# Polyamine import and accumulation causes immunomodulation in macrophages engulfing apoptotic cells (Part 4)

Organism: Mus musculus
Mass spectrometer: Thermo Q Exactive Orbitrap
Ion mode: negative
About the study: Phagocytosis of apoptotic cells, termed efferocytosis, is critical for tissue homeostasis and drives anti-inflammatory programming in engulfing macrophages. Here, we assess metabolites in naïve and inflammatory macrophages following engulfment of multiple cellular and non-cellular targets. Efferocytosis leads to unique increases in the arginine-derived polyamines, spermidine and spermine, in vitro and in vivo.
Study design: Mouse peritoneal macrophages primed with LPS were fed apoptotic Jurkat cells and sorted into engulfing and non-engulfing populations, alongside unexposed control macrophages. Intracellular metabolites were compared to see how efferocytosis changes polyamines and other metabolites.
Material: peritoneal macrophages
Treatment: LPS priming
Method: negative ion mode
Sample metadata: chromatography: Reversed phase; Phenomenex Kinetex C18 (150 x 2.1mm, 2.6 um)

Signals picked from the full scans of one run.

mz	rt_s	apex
106.039	167	1.6e7
116.927	167	8.5e6
83.023	167	3.4e6
145.051	167	1.1e6
133.051	167	6.7e5
134.035	169	4.3e5
83.024	170	3.5e6
107.035	171	3.4e6
106.039	174	1.7e7
107.035	174	3.5e6
83.023	174	3.7e6
108.019	175	4.4e5
83.024	176	3.4e6
255.232	176	3.1e6
107.035	177	3.5e6
134.035	177	5.7e5
106.039	178	2.0e7
108.019	178	5.2e5
93.008	178	4.7e5
281.248	179	3.2e5
83.023	179	4.2e6
108.019	181	5.0e5
120.019	182	7.1e5
116.927	182	7.6e6
106.039	184	2.1e7
120.019	184	7.1e5
65.013	184	5.3e5
99.018	184	5.2e5
83.023	184	4.3e6
116.927	187	7.4e6
134.035	187	6.2e5
108.019	187	5.6e5
106.039	188	2.2e7
107.035	188	4.9e6
133.051	188	7.5e5
120.019	188	7.6e5
107.043	190	1.4e6
65.013	191	6.4e5
108.019	191	6.1e5
106.039	192	2.2e7
107.035	192	5.0e6
134.035	192	6.2e5
83.023	193	4.4e6
145.051	193	1.4e6
109.039	193	6.4e5
107.035	193	4.1e6
108.019	194	5.9e5
106.039	195	2.4e7
120.019	195	8.4e5
65.013	196	6.5e5
107.035	196	5.6e6
83.023	196	4.9e6
107.043	196	1.5e6
106.039	198	2.2e7
65.013	198	6.0e5
130.040	199	8.3e5
145.051	199	1.7e6
120.019	199	9.5e5
93.008	199	8.3e5
118.040	199	7.8e5
65.013	199	6.9e5
116.024	199	5.9e5
83.023	201	4.7e6
83.023	202	5.0e6
106.039	204	2.5e7
107.035	204	5.6e6
83.024	204	4.7e6
131.035	204	1.7e6
120.019	204	9.8e5
122.034	204	9.2e5
133.051	204	8.4e5
130.040	204	8.2e5
118.040	204	7.9e5
134.035	204	7.1e5
108.019	204	6.8e5
157.051	204	5.4e5
172.062	204	4.8e5
135.030	204	2.5e5
159.030	204	2.1e5
213.089	204	2.0e5
225.089	204	1.5e5
106.039	207	2.3e7
65.013	207	7.2e5
80.000	207	4.7e5
283.264	208	2.2e6
73.015	208	2.7e5
108.038	209	2.6e5
106.039	210	2.5e7
107.035	210	5.8e6
83.023	210	4.8e6
146.035	212	2.4e5
83.023	213	5.0e6
106.039	214	2.5e7
107.035	214	5.6e6
145.051	214	1.7e6
107.043	214	1.5e6
120.019	214	9.8e5
158.911	214	1.6e5
160.910	214	1.5e5
90.008	216	8.3e5
69.008	216	7.2e5
121.998	216	2.1e5
80.000	216	5.3e5
65.997	216	4.0e5
116.927	217	8.7e6
100.998	217	8.7e5
134.035	217	7.1e5
116.024	217	6.0e5
66.008	217	4.6e5
94.003	217	4.3e5
107.024	217	4.1e5
147.030	217	2.6e5
161.046	217	2.1e5
143.035	217	1.8e5
84.008	217	1.5e5
120.019	217	1.0e6
121.027	217	2.3e5
141.019	217	2.1e5
123.019	217	1.7e5
118.003	218	5.1e5
134.058	218	2.0e5
144.019	218	1.5e5
83.023	218	4.5e6
124.014	218	4.4e5
132.019	218	2.6e5
109.003	218	2.2e5
138.029	218	1.7e5
93.008	219	9.2e5
108.019	219	7.6e5
117.019	219	4.4e5
68.013	219	4.3e5
97.003	219	3.7e5
158.046	219	2.5e5
104.024	219	2.4e5
119.024	219	2.3e5
108.055	219	1.9e5
133.998	219	1.6e5
83.023	221	4.8e6
107.043	222	1.5e6
106.039	223	2.6e7
83.023	223	5.1e6
117.927	223	1.5e6
114.933	224	9.9e5
106.039	224	2.5e7
116.927	224	2.2e7
83.023	224	5.5e6
117.927	224	2.6e6
121.050	224	7.8e5
118.040	224	6.9e5
163.061	224	4.2e5
186.077	224	3.0e5
149.046	224	2.4e5
120.055	225	1.0e6
133.051	225	9.8e5
114.934	225	9.1e5
110.034	225	7.5e5
136.050	225	4.3e5
147.066	225	3.9e5
159.066	225	3.1e5
171.066	225	3.0e5
175.061	225	1.9e5
80.024	225	1.6e5
191.056	225	1.6e5
106.039	225	2.1e7
83.023	225	5.0e6
134.893	225	1.2e6
132.055	225	9.4e5
125.898	225	6.4e5
148.050	225	3.6e5
136.890	225	3.6e5
138.066	225	2.7e5
150.066	225	2.3e5
144.055	225	2.0e5
804.576	225	2.0e5
134.071	225	1.8e5
146.071	225	1.6e5
88.002	225	2.5e5
173.082	225	1.7e5
116.932	226	3.5e6
112.984	226	3.1e6
158.938	226	9.1e5
194.973	226	8.9e5
115.919	226	8.3e5
144.922	226	4.3e5
102.955	226	3.0e5
100.932	226	2.7e5
187.097	226	2.0e5
818.591	226	1.7e5
174.954	226	1.6e5
214.832	226	7.2e6
123.901	226	6.4e6
212.834	226	5.8e6
141.016	226	5.8e6
134.864	226	3.2e6
127.000	226	3.1e6
132.866	226	3.0e6
216.830	226	2.8e6
217.002	226	1.9e6
225.795	226	1.9e6
202.987	226	1.5e6
